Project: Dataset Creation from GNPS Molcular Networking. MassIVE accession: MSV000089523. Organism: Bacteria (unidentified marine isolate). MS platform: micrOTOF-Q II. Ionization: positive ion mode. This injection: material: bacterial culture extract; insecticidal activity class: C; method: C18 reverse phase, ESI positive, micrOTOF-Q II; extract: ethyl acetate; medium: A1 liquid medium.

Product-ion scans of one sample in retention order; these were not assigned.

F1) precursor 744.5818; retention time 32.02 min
95.087 1
96.085 1
109.103 1
113.058 2
115.085 1
117.095 3
130.165 1
279.177 1
293.718 1
296.179 1
299.716 1
301.270 3
307.257 2
310.281 2
312.299 1
321.750 1
326.212 1
327.900 1
331.248 1
358.269 1
360.751 1
368.262 1
375.290 1
376.965 1
409.331 1
411.370 1
413.297 1
459.284 2
500.830 1
539.401 2
547.355 2
575.377 1
579.459 1
737.500 1
741.563 1
744.578 100

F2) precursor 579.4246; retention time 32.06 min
89.058 9
117.088 40
133.086 100
135.098 9
265.164 19
283.175 24
309.193 27
313.307 69
314.303 14
327.208 20
333.185 14
353.216 31
357.333 64
358.339 12
377.215 14
397.245 31
415.251 9
421.235 11
441.277 14
450.267 11
450.772 11
459.268 15
485.307 9
547.333 17
564.360 15

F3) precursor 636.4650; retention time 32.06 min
97.094 19
109.098 23
111.114 21
115.078 22
117.089 100
133.085 81
262.197 17
265.163 40
291.215 66
295.298 17
309.198 32
327.199 22
339.329 76
340.327 21
349.255 59
353.219 29
371.235 19
383.345 29
384.353 16
397.244 21
407.302 32
415.243 17
441.273 22
465.348 26
502.809 24
505.309 22
608.379 16
628.441 31
634.431 17

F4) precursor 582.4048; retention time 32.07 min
117.087 30
133.085 100
265.166 26
283.173 36
300.284 19
309.187 28
313.309 57
314.310 15
353.211 38
357.336 54
366.258 15
371.235 23
377.219 20
397.246 15
421.249 22
450.770 22
459.291 20
479.398 17
547.339 14
567.466 16
569.295 14
573.381 19

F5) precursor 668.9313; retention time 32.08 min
254.141 38
262.136 34
262.195 34
272.192 33
283.252 100
284.137 65
290.167 28
294.217 30
300.255 27
300.805 28
306.146 29
307.253 27
309.209 54
314.731 29
327.207 69
336.744 59
338.192 30
339.718 34
345.305 26
347.201 30
351.226 28
370.226 37
384.342 34
413.363 28
414.914 26
423.309 27
430.293 41
431.286 39
440.295 40
448.300 73
459.289 54
485.285 32
489.402 28
621.404 35
666.402 35
668.939 52

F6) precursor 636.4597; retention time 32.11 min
95.081 21
97.096 20
109.101 11
111.116 32
115.073 26
117.088 49
125.128 16
133.085 100
252.174 11
265.166 16
291.215 22
309.191 16
327.194 11
339.324 45
349.257 17
353.220 23
371.232 13
383.346 24
393.206 11
397.244 14
407.299 10
465.338 10
494.292 11
502.804 15
503.309 15
627.944 24
628.450 13
628.953 12
630.432 9

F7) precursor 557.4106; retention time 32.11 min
89.052 10
117.091 13
133.084 100
134.089 9
265.166 14
283.197 9
289.229 7
309.191 37
313.308 57
314.313 14
327.198 20
353.219 19
357.337 39
371.235 21
377.216 18
397.239 17
428.265 26
442.276 11
459.274 12
463.391 8
503.306 16
539.398 7
547.343 13
548.332 11
554.548 50
555.555 55

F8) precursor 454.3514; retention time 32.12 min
91.050 100
92.055 13
133.082 5
163.074 43
164.074 9
319.287 26
320.295 5
371.151 7
437.323 8
452.389 4

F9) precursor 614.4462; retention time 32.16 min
95.081 21
97.096 27
111.114 32
117.088 37
131.067 14
133.084 100
177.108 18
265.163 36
277.285 13
283.178 14
295.296 17
309.191 39
327.204 15
339.326 57
353.226 30
354.783 14
383.346 46
397.240 31
411.364 17
415.251 29
416.243 15
441.274 19
445.382 14
459.289 13
472.285 14
481.291 13
547.350 13
591.350 15
605.935 14
608.392 15
614.443 21

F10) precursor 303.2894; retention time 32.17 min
120.084 83
128.141 100
133.077 96
211.190 41
236.973 33
285.207 91
290.926 85
301.267 83
301.349 46

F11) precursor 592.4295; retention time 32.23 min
95.078 63
97.098 37
111.115 77
117.092 36
133.081 73
265.157 37
283.178 50
287.249 23
309.183 94
327.198 42
339.313 100
349.174 24
351.201 23
353.220 74
371.228 57
383.355 91
384.350 25
397.247 37
398.238 24
399.256 23
409.262 24
441.261 38
445.378 25
450.286 22
459.297 26
485.298 25
529.317 38
546.330 28
547.325 47

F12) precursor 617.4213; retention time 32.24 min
109.101 35
111.116 48
133.084 84
277.288 28
305.166 17
306.728 24
339.321 100
340.333 14
349.188 25
353.240 28
383.356 15
384.372 27
397.242 21
398.231 31
415.251 32
427.368 18
437.212 15
472.795 15
473.267 21
490.417 17
523.252 19
549.330 17
567.285 14
605.925 14
609.395 15
613.328 26
615.454 16

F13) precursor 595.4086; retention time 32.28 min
89.051 40
95.081 82
97.098 25
113.056 30
117.093 28
133.081 100
265.158 43
276.155 26
295.292 36
309.186 51
309.267 34
339.323 92
341.331 37
349.190 33
371.216 38
383.344 42
393.213 26
397.235 31
427.354 35
437.226 37
458.320 30
485.317 25
547.338 29
569.306 37
591.352 50

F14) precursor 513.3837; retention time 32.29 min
97.091 17
117.085 14
133.083 100
265.166 16
287.169 14
307.169 21
309.191 37
313.158 14
313.305 66
327.204 18
333.190 17
353.220 45
357.329 30
362.170 14
371.257 17
397.243 14
415.247 28
421.238 17
441.254 18
457.311 12
459.271 28
460.285 13
471.096 41
472.092 25
473.103 45
485.322 19
495.333 14
503.310 67
510.410 12

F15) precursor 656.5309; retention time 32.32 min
117.092 2
133.080 1
257.249 1
265.169 1
292.722 1
301.270 8
302.273 1
345.295 1
433.358 1
449.337 1
451.368 3
459.280 1
491.389 2
492.401 1
509.386 1
639.496 1
640.497 1
641.497 1
653.478 1
653.647 1
656.531 100

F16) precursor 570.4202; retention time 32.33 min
89.057 26
95.081 42
97.096 30
109.101 21
111.114 35
117.091 12
133.085 100
177.113 14
277.286 10
283.170 39
309.193 19
327.199 16
329.302 12
339.326 23
353.221 34
354.237 10
371.223 42
372.235 13
383.345 23
384.353 11
393.216 11
398.235 16
415.249 18
425.330 17
428.250 15
436.766 10
437.319 13
459.279 11
547.320 28
551.467 11
564.355 22

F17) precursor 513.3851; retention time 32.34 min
109.096 12
116.057 19
117.086 22
118.045 13
131.066 11
133.080 46
134.092 13
265.170 11
283.179 32
287.162 11
292.761 14
309.198 24
313.310 62
327.198 50
353.208 23
357.327 18
371.230 20
385.305 13
397.249 25
416.250 13
425.330 11
426.387 11
442.265 13
450.553 12
455.322 16
459.272 16
471.093 100
473.104 83
474.087 16
494.400 11
495.373 13
511.245 12
511.407 16
513.383 28

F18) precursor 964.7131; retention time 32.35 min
101.066 2
117.094 7
131.073 3
133.085 25
243.213 2
292.748 3
293.683 3
303.194 2
307.244 3
314.249 3
333.201 3
340.242 2
343.216 2
351.254 3
353.203 3
357.323 2
377.737 3
397.237 5
415.173 2
415.338 2
417.269 2
456.331 4
589.177 2
724.435 3
746.587 2
855.430 2
916.542 2
937.209 2
939.268 3
947.713 2
948.695 18
948.877 6
949.679 8
950.720 4
960.425 2
964.709 100

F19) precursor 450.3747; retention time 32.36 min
87.046 42
95.082 18
133.085 18
147.111 20
163.081 18
277.288 21
280.204 16
281.255 13
283.266 24
285.240 17
287.189 18
315.352 17
322.247 36
329.347 23
332.268 18
337.287 19
337.952 18
339.297 18
342.242 14
347.312 73
348.314 17
350.182 16
371.147 18
388.346 18
411.294 22
412.354 18
414.295 78
415.342 29
422.417 15
431.213 18
432.377 15
433.350 100
434.343 67
434.533 14
435.354 32
448.306 19

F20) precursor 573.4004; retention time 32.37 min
95.083 100
109.110 44
111.117 78
125.127 34
133.087 88
274.181 68
283.164 43
299.154 53
327.207 36
328.200 51
349.185 60
353.210 65
371.220 72
372.248 48
383.338 35
384.353 40
386.379 39
391.187 38
393.204 50
407.248 34
425.334 95
437.231 56
460.285 35
481.247 42
529.360 41
548.316 35
564.387 33
569.286 34
570.323 42

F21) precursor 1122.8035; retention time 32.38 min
97.093 5
109.105 4
111.115 5
117.099 14
133.089 7
307.256 6
313.247 4
336.361 1
355.243 2
360.009 6
400.475 1
433.098 5
479.257 3
482.307 6
489.498 7
578.523 6
617.561 4
619.695 4
645.771 5
699.333 4
750.642 5
765.818 1
879.562 4
934.712 4
965.699 4
970.678 3
1005.621 3
1008.656 2
1032.591 1
1065.523 4
1120.579 3
1120.822 4
1121.221 3
1122.797 100

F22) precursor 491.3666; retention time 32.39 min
101.053 40
103.040 68
111.077 36
120.063 41
133.094 78
134.081 44
135.118 43
161.106 46
250.779 45
253.179 36
270.133 36
274.182 56
283.286 40
298.341 40
311.289 49
314.305 88
315.240 37
327.190 49
337.296 37
340.295 38
353.232 55
357.150 36
357.359 50
383.324 39
405.359 38
413.335 52
415.258 73
423.368 48
430.287 47
433.241 54
447.193 36
459.291 37
472.262 38
474.359 43
477.376 100
489.362 87

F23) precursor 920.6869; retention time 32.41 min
109.094 25
111.111 30
136.074 33
249.272 24
312.285 28
355.058 16
357.319 26
358.339 26
359.031 30
361.414 16
362.349 23
383.737 36
387.200 19
397.247 23
421.276 35
479.500 22
488.088 20
541.395 19
564.570 28
568.560 19
611.424 16
631.503 26
679.405 36
680.375 30
706.472 22
710.829 24
725.625 36
727.122 19
733.511 18
753.473 21
768.867 17
804.592 18
888.779 19
892.545 21
904.757 35
905.637 100

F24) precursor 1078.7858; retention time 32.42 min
89.055 1
95.081 2
96.899 1
97.107 1
109.099 2
110.112 1
111.137 1
117.088 3
123.133 2
124.127 1
133.083 10
275.279 1
279.291 1
283.177 1
302.079 2
311.213 1
357.059 2
359.042 1
361.028 1
371.070 1
375.193 1
384.364 1
391.185 1
418.011 1
431.107 1
448.118 2
451.085 1
570.892 2
595.311 1
596.378 1
753.176 2
941.600 1
1042.419 1
1061.690 2
1062.765 1
1078.781 100

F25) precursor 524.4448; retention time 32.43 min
111.116 7
285.276 27
327.202 10
507.423 9
508.416 5
522.597 100

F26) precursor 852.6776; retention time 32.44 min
109.106 39
117.091 38
123.122 32
255.240 21
261.712 23
270.704 23
276.207 31
281.267 24
283.258 100
284.261 28
285.279 21
285.711 35
296.190 23
299.246 27
315.219 34
321.708 21
344.248 26
372.780 35
386.777 23
409.288 28
411.302 22
416.343 27
439.823 36
453.826 23
476.372 23
498.370 25
509.377 24
540.405 23
607.097 25
651.192 23
662.545 26
663.003 27
677.437 22
715.539 29
808.504 22
814.047 25

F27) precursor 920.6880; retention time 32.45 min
117.089 46
123.112 14
133.089 14
283.242 15
287.195 19
297.245 13
309.182 16
309.716 20
314.329 16
336.709 15
343.751 20
358.330 26
369.757 21
389.273 15
424.798 26
444.837 14
466.131 19
475.307 13
517.099 17
526.308 20
526.500 16
543.221 19
563.584 15
564.582 15
580.365 16
633.502 18
636.430 19
658.613 20
680.432 19
707.614 20
707.725 17
741.404 18
763.530 15
904.666 70
905.661 100
906.678 25

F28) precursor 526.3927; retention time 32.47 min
95.081 16
97.096 26
99.076 13
109.093 18
117.088 19
125.133 12
131.083 12
133.082 67
270.318 17
271.266 19
283.170 18
285.275 88
298.349 12
309.183 17
317.208 14
327.201 50
328.196 12
339.310 18
353.235 23
371.216 23
383.350 29
384.230 21
392.756 11
397.232 29
415.238 15
431.383 15
441.266 20
459.286 35
485.285 17
503.308 50
507.401 33
523.590 100
524.599 57

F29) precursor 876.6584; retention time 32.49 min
307.264 5
309.045 9
314.311 5
431.321 5
431.825 5
471.101 100
472.098 9
473.101 8
546.394 5
608.940 4
860.618 15
861.626 11
862.628 5
876.668 11

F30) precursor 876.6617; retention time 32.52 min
87.051 5
109.098 5
111.114 4
116.047 8
118.095 5
133.092 11
280.196 5
285.238 4
286.031 5
287.028 5
294.205 5
306.751 5
307.257 9
310.293 4
324.226 5
351.250 5
353.216 6
357.336 5
358.347 8
408.310 5
416.803 6
421.106 5
446.388 4
471.100 100
472.101 25
473.096 12
485.285 4
508.436 6
550.685 5
636.416 6
860.634 41
860.974 5
861.645 22
862.641 13
871.248 4
876.664 16

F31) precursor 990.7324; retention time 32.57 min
93.066 2
95.085 4
96.105 2
109.100 3
111.108 3
117.100 3
119.096 2
133.083 13
134.093 2
155.174 2
157.119 2
277.283 3
307.257 2
318.148 2
339.336 3
353.222 2
395.315 2
402.795 3
415.242 2
481.849 2
516.422 2
581.578 2
582.285 7
583.285 3
596.299 3
598.350 2
713.717 2
827.626 2
869.796 2
930.664 3
973.728 5
974.695 6
975.727 3
976.762 2
987.129 3
990.729 100

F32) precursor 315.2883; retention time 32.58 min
105.063 100
141.090 33
298.070 28
299.146 7
313.184 31

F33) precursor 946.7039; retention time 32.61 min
95.084 100
97.093 31
109.093 21
111.114 76
112.116 23
115.074 21
117.089 52
123.109 21
124.120 29
131.106 24
134.094 52
135.093 55
177.102 24
309.190 37
324.250 30
339.309 46
351.090 24
383.341 47
396.317 22
398.234 19
409.792 27
432.309 22
443.277 28
500.837 23
546.505 29
566.111 31
617.674 31
679.426 21
739.494 20
828.854 39
844.384 19
901.560 21
930.675 24
931.697 61
932.776 24
946.703 90

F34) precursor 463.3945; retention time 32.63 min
87.039 92
109.100 49
110.053 68
111.128 96
129.098 64
131.112 83
244.205 72
262.174 92
274.947 60
275.245 60
276.173 70
281.194 75
289.169 60
291.189 70
311.229 81
315.091 72
315.273 75
316.141 55
320.189 91
325.209 47
327.287 75
328.150 100
329.245 75
352.247 85
370.279 85
375.248 66
389.303 79
403.367 62
409.290 51
417.129 57
423.152 75
427.385 79
434.752 68
437.232 51
444.360 49
461.325 45

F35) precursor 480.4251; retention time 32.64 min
95.081 16
97.095 11
99.036 12
109.098 13
111.115 48
113.140 10
117.065 11
199.182 12
261.211 13
271.251 32
282.220 11
283.173 93
285.293 21
286.275 10
299.305 10
311.205 10
311.368 10
315.242 20
329.305 100
330.322 15
345.273 15
371.301 12
383.956 22
387.339 34
402.299 11
409.381 11
418.320 13
427.348 37
439.129 16
445.375 17
446.365 13
447.359 10
463.401 54
464.382 32
465.352 14
478.429 27

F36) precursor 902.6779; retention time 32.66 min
90.082 39
97.095 47
99.075 47
109.100 68
111.113 85
133.086 65
261.178 52
275.270 45
291.206 53
307.714 55
308.273 47
309.231 48
310.190 77
337.267 64
340.347 58
355.215 52
489.130 47
496.395 48
525.003 56
541.866 50
597.449 68
620.247 42
627.232 58
684.130 52
732.719 52
749.502 56
752.448 76
762.512 82
843.600 45
846.634 56
854.515 45
868.634 52
887.605 80
888.689 100
892.636 56
901.048 50

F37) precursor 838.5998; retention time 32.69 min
95.087 32
115.076 100
125.100 34
251.196 30
270.240 34
271.202 45
291.216 72
292.214 30
297.266 43
301.200 31
302.210 43
305.194 43
310.266 40
329.246 89
329.738 32
349.242 63
367.291 59
386.804 33
387.238 49
408.323 33
425.317 46
438.521 33
441.307 30
463.324 34
466.470 37
503.295 39
522.132 38
614.423 36
621.414 31
639.459 35
677.966 39
704.572 33
714.551 32
777.528 31
795.540 36
832.053 30

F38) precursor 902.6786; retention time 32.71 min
95.063 31
109.100 51
110.096 21
111.111 26
133.085 64
177.111 29
283.185 32
309.190 19
310.192 19
340.325 23
349.239 27
350.254 22
353.243 18
375.282 19
384.372 21
397.236 32
408.278 18
454.306 24
459.330 24
479.359 20
502.861 32
517.369 23
530.458 18
549.320 16
601.411 20
616.453 21
667.539 23
732.404 32
735.040 26
790.628 25
807.566 19
842.623 18
886.668 77
887.653 100
888.648 46
898.854 20

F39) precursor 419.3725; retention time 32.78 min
103.072 26
109.063 30
110.132 24
140.111 34
231.179 29
258.990 7
273.274 5
275.829 14
277.210 27
278.208 20
279.853 7
285.282 5
288.286 22
291.266 25
295.226 100
301.169 21
304.022 25
312.079 16
313.227 19
315.302 37
315.376 28
321.136 29
344.303 25
347.362 9
348.356 27
365.294 66
403.282 21
405.377 11
406.887 5
417.452 14

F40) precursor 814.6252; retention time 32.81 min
95.082 3
111.114 3
112.114 2
117.096 2
125.137 2
131.063 2
133.081 2
265.162 1
266.151 2
270.708 1
283.739 1
299.713 2
309.197 2
322.229 1
327.214 1
339.318 5
340.317 2
353.216 3
383.345 4
385.378 1
415.808 1
441.271 3
442.260 2
547.325 3
548.341 2
561.423 1
674.938 1
710.598 2
770.657 1
797.600 26
798.603 30
799.607 12
807.355 1
808.100 3
810.049 1
814.624 100
